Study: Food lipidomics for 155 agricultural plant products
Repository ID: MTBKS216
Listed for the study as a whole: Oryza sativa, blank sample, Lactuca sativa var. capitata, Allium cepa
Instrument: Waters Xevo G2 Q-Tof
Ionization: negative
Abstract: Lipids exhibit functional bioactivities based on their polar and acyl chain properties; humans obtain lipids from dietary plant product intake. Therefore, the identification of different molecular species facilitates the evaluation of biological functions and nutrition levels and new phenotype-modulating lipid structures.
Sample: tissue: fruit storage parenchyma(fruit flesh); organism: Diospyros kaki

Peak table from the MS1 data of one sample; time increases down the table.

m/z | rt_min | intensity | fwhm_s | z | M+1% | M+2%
219.843 | 4.69 | 3.0e2 | 2 | - | - | -
130.040 | 4.69 | 2.5e2 | 2 | - | - | -
814.568 | 4.69 | 2.0e2 | 1 | - | - | -
669.444 | 4.69 | 2.6e2 | 2 | - | - | -
573.499 | 4.69 | 2.5e2 | 2 | - | - | -
800.546 | 4.69 | 1.4e2 | 2 | - | - | -
324.713 | 4.69 | 1.3e2 | 2 | - | - | -
914.525 | 4.69 | 1.3e2 | 2 | - | - | -
944.567 | 4.70 | 2.8e2 | 4 | - | - | -
137.030 | 4.70 | 2.0e2 | 2 | - | - | -
822.576 | 4.70 | 4.3e2 | 2 | - | - | -
115.921 | 4.70 | 1.6e2 | 2 | - | - | -
691.428 | 4.71 | 2.5e2 | 2 | - | - | -
101.936 | 4.71 | 2.0e2 | 2 | - | - | -
115.005 | 4.71 | 1.8e2 | 2 | - | - | -
872.564 | 4.71 | 1.1e2 | 2 | - | - | -
136.050 | 4.71 | 3.5e2 | 2 | - | - | -
801.551 | 4.71 | 3.0e2 | 2 | - | - | -
730.540 | 4.71 | 2.4e2 | 2 | - | - | -
872.613 | 4.71 | 1.2e2 | 1 | - | - | -
982.489 | 4.72 | 1.5e2 | 2 | - | - | -
571.497 | 4.72 | 3.3e2 | 1 | - | - | -
669.450 | 4.72 | 3.3e2 | 10 | - | - | -
983.497 | 4.72 | 3.2e2 | 2 | - | - | -
339.323 | 4.72 | 3.1e2 | 2 | - | - | -
1018.673 | 4.72 | 2.5e2 | 3 | - | - | -
1008.652 | 4.72 | 1.8e2 | 3 | - | - | -
123.057 | 4.72 | 1.1e2 | 3 | - | - | -
821.566 | 4.72 | 4.3e2 | 4 | - | - | -
843.575 | 4.72 | 3.2e2 | 3 | - | - | -
138.022 | 4.72 | 2.8e2 | 2 | - | - | -
879.547 | 4.72 | 2.6e2 | 2 | - | - | -
846.554 | 4.72 | 1.2e2 | 3 | - | - | -
195.809 | 4.73 | 4.4e2 | 4 | - | - | -
219.842 | 4.73 | 4.0e2 | 2 | - | - | -
159.974 | 4.73 | 3.5e2 | 3 | - | - | -
199.806 | 4.74 | 2.7e2 | 3 | - | - | -
221.846 | 4.74 | 2.5e2 | 4 | - | - | -
942.547 | 4.74 | 2.2e2 | 2 | - | - | -
873.595 | 4.74 | 1.6e2 | 3 | - | - | -
940.509 | 4.74 | 9.6e1 | 2 | - | - | -
1017.672 | 4.74 | 4.3e2 | 2 | - | - | -
832.592 | 4.74 | 3.9e2 | 3 | - | - | -
991.649 | 4.74 | 3.8e2 | 2 | 1 | 76 | -
806.581 | 4.74 | 1.7e2 | 3 | - | - | -
842.574 | 4.75 | 4.7e2 | 5 | - | - | -
144.879 | 4.75 | 3.0e2 | 6 | - | - | -
137.009 | 4.75 | 1.1e2 | 2 | - | - | -
775.611 | 4.75 | 1.6e2 | 2 | - | - | -
670.450 | 4.75 | 1.3e2 | 6 | - | - | -
261.891 | 4.75 | 1.2e2 | 3 | - | - | -
195.813 | 4.76 | 3.4e2 | 3 | - | - | -
142.883 | 4.76 | 3.5e2 | 4 | - | - | -
121.040 | 4.76 | 1.5e2 | 3 | - | - | -
847.584 | 4.76 | 3.9e2 | 3 | - | - | -
879.547 | 4.76 | 2.2e2 | 3 | - | - | -
816.565 | 4.76 | 1.9e2 | 2 | - | - | -
901.549 | 4.76 | 1.7e2 | 2 | - | - | -
1260.722 | 4.76 | 1.6e2 | 2 | - | - | -
927.578 | 4.77 | 9.8e1 | 2 | - | - | -
941.567 | 4.77 | 4.6e2 | 4 | 1 | 34 | -
829.590 | 4.77 | 4.6e2 | 2 | - | - | -
819.564 | 4.77 | 3.0e2 | 1 | - | - | -
846.598 | 4.77 | 1.5e2 | 2 | - | - | -
843.594 | 4.78 | 3.6e2 | 2 | - | - | -
116.931 | 4.78 | 2.6e2 | 2 | - | - | -
101.934 | 4.78 | 2.4e2 | 2 | - | - | -
1017.685 | 4.78 | 1.7e2 | 2 | - | - | -
939.525 | 4.78 | 1.0e2 | 2 | - | - | -
770.553 | 4.78 | 2.2e2 | 2 | - | - | -
137.036 | 4.78 | 1.2e2 | 2 | - | - | -
134.896 | 4.79 | 1.6e2 | 3 | - | - | -
696.473 | 4.79 | 1.5e2 | 3 | - | - | -
107.026 | 4.80 | 2.0e2 | 2 | - | - | -
318.720 | 4.80 | 1.2e2 | 2 | - | - | -
890.652 | 4.80 | 3.5e2 | 4 | - | - | -
148.054 | 4.80 | 1.6e2 | 2 | - | - | -
432.633 | 4.80 | 9.6e1 | 3 | - | - | -
874.666 | 4.81 | 2.5e2 | 3 | - | - | -
200.856 | 4.81 | 2.5e2 | 4 | - | - | -
934.602 | 4.81 | 2.4e2 | 5 | - | - | -
996.486 | 4.82 | 3.5e2 | 3 | - | - | -
101.935 | 4.82 | 3.2e2 | 5 | - | - | -
854.630 | 4.82 | 2.1e2 | 2 | - | - | -
817.669 | 4.82 | 2.1e2 | 4 | - | - | -
932.592 | 4.82 | 2.0e2 | 3 | - | - | -
115.923 | 4.82 | 1.4e2 | 4 | - | - | -
971.605 | 4.82 | 1.4e2 | 3 | - | - | -
945.619 | 4.83 | 3.6e2 | 3 | - | - | -
995.503 | 4.83 | 2.2e2 | 4 | - | - | -
901.656 | 4.83 | 1.8e2 | 3 | - | - | -
956.525 | 4.83 | 1.8e2 | 2 | - | - | -
891.665 | 4.83 | 1.1e2 | 5 | - | - | -
144.875 | 4.84 | 2.8e2 | 3 | - | - | -
199.807 | 4.84 | 2.2e2 | 3 | - | - | -
133.017 | 4.84 | 1.7e2 | 3 | - | - | -
948.667 | 4.85 | 4.2e2 | 4 | - | - | -
903.643 | 4.85 | 2.8e2 | 3 | - | - | -
795.565 | 4.85 | 2.6e2 | 5 | - | - | -
916.573 | 4.85 | 2.0e2 | 3 | - | - | -
671.456 | 4.85 | 2.4e2 | 4 | - | - | -
322.713 | 4.86 | 3.9e2 | 2 | - | - | -
691.439 | 4.86 | 2.0e2 | 5 | - | - | -
960.536 | 4.86 | 1.0e2 | 4 | - | - | -
123.057 | 4.86 | 2.6e2 | 5 | - | - | -
200.862 | 4.87 | 2.7e2 | 4 | - | - | -
299.200 | 4.87 | 2.6e2 | 2 | - | - | -
816.566 | 4.87 | 3.7e2 | 3 | - | - | -
940.501 | 4.87 | 2.6e2 | 2 | - | - | -
197.807 | 4.88 | 4.2e2 | 4 | - | - | -
671.468 | 4.88 | 3.7e2 | 3 | - | - | -
821.558 | 4.88 | 2.2e2 | 2 | - | - | -
168.991 | 4.88 | 1.9e2 | 2 | - | - | -
116.932 | 4.88 | 1.5e2 | 2 | - | - | -
322.719 | 4.88 | 2.6e2 | 2 | - | - | -
977.634 | 4.88 | 1.6e2 | 3 | - | - | -
121.040 | 4.88 | 2.6e2 | 3 | - | - | -
795.578 | 4.88 | 2.4e2 | 3 | - | - | -
826.566 | 4.88 | 2.1e2 | 5 | - | - | -
816.578 | 4.90 | 4.6e2 | 4 | - | - | -
828.571 | 4.90 | 3.4e2 | 2 | - | - | -
199.805 | 4.90 | 2.8e2 | 2 | - | - | -
169.876 | 4.90 | 1.2e2 | 3 | - | - | -
133.016 | 4.90 | 2.7e2 | 2 | - | - | -
243.900 | 4.90 | 3.3e2 | 2 | - | - | -
882.540 | 4.90 | 2.2e2 | 2 | - | - | -
672.461 | 4.90 | 2.0e2 | 2 | - | - | -
1175.793 | 4.90 | 1.7e2 | 2 | - | - | -
697.475 | 4.91 | 2.9e2 | 2 | - | - | -
109.035 | 4.91 | 2.2e2 | 2 | - | - | -
255.823 | 4.91 | 2.0e2 | 5 | - | - | -
318.721 | 4.91 | 1.5e2 | 3 | - | - | -
805.574 | 4.91 | 3.5e2 | 3 | - | - | -
200.857 | 4.91 | 3.0e2 | 2 | - | - | -
817.576 | 4.92 | 3.6e2 | 1 | - | - | -
144.926 | 4.92 | 2.0e2 | 3 | - | - | -
820.583 | 4.92 | 1.9e2 | 2 | - | - | -
832.589 | 4.92 | 1.3e2 | 3 | - | - | -
320.713 | 4.92 | 3.0e2 | 2 | - | - | -
106.042 | 4.92 | 9.7e1 | 2 | - | - | -
221.844 | 4.93 | 3.9e2 | 2 | - | - | -
669.450 | 4.93 | 3.2e2 | 2 | - | - | -
693.455 | 4.93 | 2.6e2 | 2 | - | - | -
123.059 | 4.93 | 1.8e2 | 3 | - | - | -
197.807 | 4.93 | 4.6e2 | 2 | - | - | -
322.717 | 4.93 | 4.4e2 | 4 | - | - | -
138.020 | 4.93 | 1.7e2 | 2 | - | - | -
219.845 | 4.93 | 4.2e2 | 5 | - | - | -
832.606 | 4.93 | 3.5e2 | 2 | - | - | -
134.033 | 4.93 | 2.4e2 | 2 | - | - | -
299.199 | 4.94 | 3.5e2 | 2 | - | - | -
828.564 | 4.94 | 2.9e2 | 3 | - | - | -
745.548 | 4.94 | 2.6e2 | 3 | - | - | -
834.616 | 4.94 | 3.2e2 | 3 | - | - | -
841.575 | 4.94 | 3.1e2 | 1 | - | - | -
709.575 | 4.94 | 2.3e2 | 2 | - | - | -
958.636 | 4.94 | 2.2e2 | 3 | - | - | -
102.932 | 4.94 | 1.1e2 | 4 | - | - | -
142.885 | 4.95 | 2.2e2 | 3 | - | - | -
771.577 | 4.95 | 1.8e2 | 3 | - | - | -
803.576 | 4.95 | 1.6e2 | 2 | - | - | -
888.672 | 4.95 | 2.4e2 | 1 | - | - | -
137.012 | 4.95 | 2.3e2 | 2 | - | - | -
854.578 | 4.95 | 2.0e2 | 3 | - | - | -
672.462 | 4.95 | 1.5e2 | 2 | - | - | -
243.896 | 4.95 | 1.3e2 | 2 | - | - | -
697.482 | 4.95 | 2.1e2 | 2 | - | - | -
159.979 | 4.95 | 1.3e2 | 3 | - | - | -
835.616 | 4.96 | 2.2e2 | 1 | - | - | -
844.572 | 4.96 | 2.0e2 | 3 | - | - | -
822.564 | 4.96 | 1.6e2 | 4 | - | - | -
802.565 | 4.96 | 1.5e2 | 3 | - | - | -
771.564 | 4.96 | 3.6e2 | 4 | - | - | -
121.044 | 4.96 | 2.6e2 | 2 | - | - | -
709.588 | 4.96 | 2.4e2 | 2 | - | - | -
142.882 | 4.96 | 2.3e2 | 1 | - | - | -
854.596 | 4.97 | 1.9e2 | 1 | - | - | -
820.557 | 4.97 | 1.7e2 | 5 | - | - | -
115.005 | 4.97 | 1.6e2 | 2 | - | - | -
123.053 | 4.97 | 1.3e2 | 2 | - | - | -
848.571 | 4.97 | 1.3e2 | 3 | - | - | -
255.830 | 4.98 | 3.2e2 | 1 | - | - | -
696.465 | 4.98 | 2.5e2 | 3 | - | - | -
144.884 | 4.98 | 2.1e2 | 2 | - | - | -
843.595 | 4.99 | 4.2e2 | 3 | - | - | -
257.818 | 4.99 | 1.9e2 | 2 | - | - | -
221.844 | 4.99 | 1.9e2 | 2 | - | - | -
822.549 | 4.99 | 1.1e2 | 2 | - | - | -
144.880 | 5.00 | 3.2e2 | 6 | - | - | -
106.039 | 5.00 | 1.3e2 | 4 | - | - | -
199.807 | 5.00 | 2.6e2 | 4 | - | - | -
320.714 | 5.00 | 2.4e2 | 2 | - | - | -
146.965 | 5.01 | 3.7e2 | 3 | - | - | -
860.619 | 5.01 | 3.0e2 | 2 | - | - | -
101.934 | 5.01 | 2.0e2 | 8 | - | - | -
255.822 | 5.01 | 1.2e2 | 3 | - | - | -
801.551 | 5.01 | 9.9e1 | 1 | - | - | -
854.607 | 5.01 | 2.5e2 | 2 | - | - | -
324.714 | 5.01 | 1.9e2 | 4 | - | - | -
847.583 | 5.01 | 1.8e2 | 2 | - | - | -
